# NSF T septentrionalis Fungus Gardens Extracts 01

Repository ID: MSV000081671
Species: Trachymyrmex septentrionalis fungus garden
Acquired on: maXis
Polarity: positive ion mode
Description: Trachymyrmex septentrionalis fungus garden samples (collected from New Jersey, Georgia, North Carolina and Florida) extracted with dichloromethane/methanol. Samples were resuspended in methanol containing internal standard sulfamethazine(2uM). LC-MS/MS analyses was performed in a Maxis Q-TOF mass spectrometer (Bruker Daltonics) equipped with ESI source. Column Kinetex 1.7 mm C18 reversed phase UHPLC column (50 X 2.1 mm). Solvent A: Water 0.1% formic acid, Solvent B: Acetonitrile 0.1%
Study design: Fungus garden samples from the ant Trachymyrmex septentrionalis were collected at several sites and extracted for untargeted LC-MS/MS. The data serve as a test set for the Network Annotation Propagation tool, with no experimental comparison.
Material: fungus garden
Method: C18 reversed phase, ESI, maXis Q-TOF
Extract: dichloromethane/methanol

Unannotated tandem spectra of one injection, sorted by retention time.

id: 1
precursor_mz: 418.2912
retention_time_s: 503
ms2:
  165.112: 12
  175.150: 9
  179.141: 6
  184.130: 14
  185.094: 8
  210.138: 7
  216.075: 11
  242.127: 9
  271.239: 8
  306.170: 15
  306.223: 7
  307.173: 8
  333.163: 11
  362.264: 8
  371.245: 10
  385.230: 7
  387.282: 7
  418.290: 100

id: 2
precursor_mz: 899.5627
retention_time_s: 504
ms2:
  247.130: 17
  295.127: 31
  296.127: 19
  325.276: 31
  339.286: 20
  343.222: 18
  379.182: 22
  401.229: 18
  481.347: 19
  485.371: 20
  504.329: 100
  511.198: 20
  531.306: 32
  547.302: 27
  798.434: 20
  865.551: 19
  895.502: 19
  897.551: 26

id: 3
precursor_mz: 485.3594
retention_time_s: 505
ms2:
  178.168: 11
  186.142: 17
  190.172: 21
  205.118: 13
  229.120: 13
  233.086: 16
  233.215: 11
  248.017: 13
  268.183: 12
  325.260: 15
  349.127: 12
  351.251: 13
  385.273: 11
  403.320: 13
  456.329: 11
  467.321: 15
  483.372: 23
  485.366: 100

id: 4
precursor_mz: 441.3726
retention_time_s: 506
ms2:
  185.132: 31
  187.144: 31
  189.159: 37
  201.163: 74
  203.179: 52
  205.197: 60
  213.167: 69
  214.165: 38
  235.172: 29
  245.225: 31
  309.253: 37
  323.271: 40
  325.301: 30
  339.266: 31
  405.353: 81
  423.359: 87
  424.373: 37
  439.321: 100

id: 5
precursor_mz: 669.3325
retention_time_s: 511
ms2:
  298.267: 9
  301.158: 28
  313.119: 9
  357.210: 12
  361.208: 12
  369.183: 100
  370.185: 14
  491.394: 13
  557.203: 73
  558.217: 10
  559.221: 10
  559.380: 9
  573.325: 10
  613.265: 96
  614.272: 35
  615.269: 13
  667.435: 13
  669.326: 50

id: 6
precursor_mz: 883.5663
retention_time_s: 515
ms2:
  329.202: 20
  339.218: 13
  357.240: 15
  359.215: 14
  451.358: 13
  457.333: 12
  479.341: 10
  502.356: 11
  515.313: 19
  591.253: 29
  608.252: 35
  609.271: 100
  610.272: 29
  851.532: 13
  865.579: 16
  880.509: 12
  881.592: 14
  883.574: 26

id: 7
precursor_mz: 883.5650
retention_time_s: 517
ms2:
  184.124: 8
  187.148: 8
  339.288: 9
  459.265: 8
  508.402: 8
  531.248: 9
  535.378: 10
  549.248: 11
  575.263: 16
  591.263: 26
  608.260: 28
  609.269: 100
  610.283: 23
  617.413: 8
  683.429: 9
  769.526: 8
  851.524: 8
  865.563: 17

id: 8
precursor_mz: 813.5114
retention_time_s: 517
ms2:
  177.131: 4
  184.076: 7
  191.102: 4
  201.128: 4
  222.079: 4
  240.147: 4
  269.224: 4
  283.201: 4
  369.174: 4
  443.273: 6
  507.353: 4
  519.291: 19
  520.318: 5
  633.332: 6
  656.316: 4
  777.562: 4
  811.558: 4
  813.510: 100

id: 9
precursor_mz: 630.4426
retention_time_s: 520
ms2:
  191.085: 35
  197.132: 37
  227.189: 44
  230.162: 37
  233.130: 37
  233.168: 48
  308.146: 100
  309.142: 46
  313.191: 39
  314.187: 38
  327.168: 35
  331.208: 56
  389.258: 53
  460.274: 65
  500.382: 38
  563.380: 58
  615.450: 68
  628.429: 57

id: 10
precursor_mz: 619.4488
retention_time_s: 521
ms2:
  191.055: 49
  204.101: 28
  259.172: 34
  271.062: 27
  276.164: 35
  280.992: 31
  282.280: 27
  323.158: 27
  369.037: 29
  379.207: 29
  531.250: 37
  545.258: 27
  561.247: 100
  562.259: 99
  587.400: 42
  616.382: 41
  617.356: 30
  617.415: 78

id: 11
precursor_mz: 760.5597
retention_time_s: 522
ms2:
  184.072: 100
  251.232: 8
  261.219: 7
  262.254: 7
  272.257: 20
  273.217: 24
  274.253: 17
  275.236: 21
  278.252: 9
  290.247: 20
  291.255: 10
  292.271: 8
  308.262: 18
  380.314: 6
  436.342: 13
  546.487: 10
  575.497: 8
  580.486: 8

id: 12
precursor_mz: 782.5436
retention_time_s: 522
ms2:
  184.073: 100
  186.055: 5
  202.041: 5
  208.001: 5
  213.166: 6
  230.154: 5
  313.125: 20
  320.255: 10
  391.302: 5
  404.307: 7
  419.189: 4
  459.174: 4
  554.328: 13
  582.374: 10
  612.379: 7
  613.373: 7
  764.524: 8
  780.475: 5
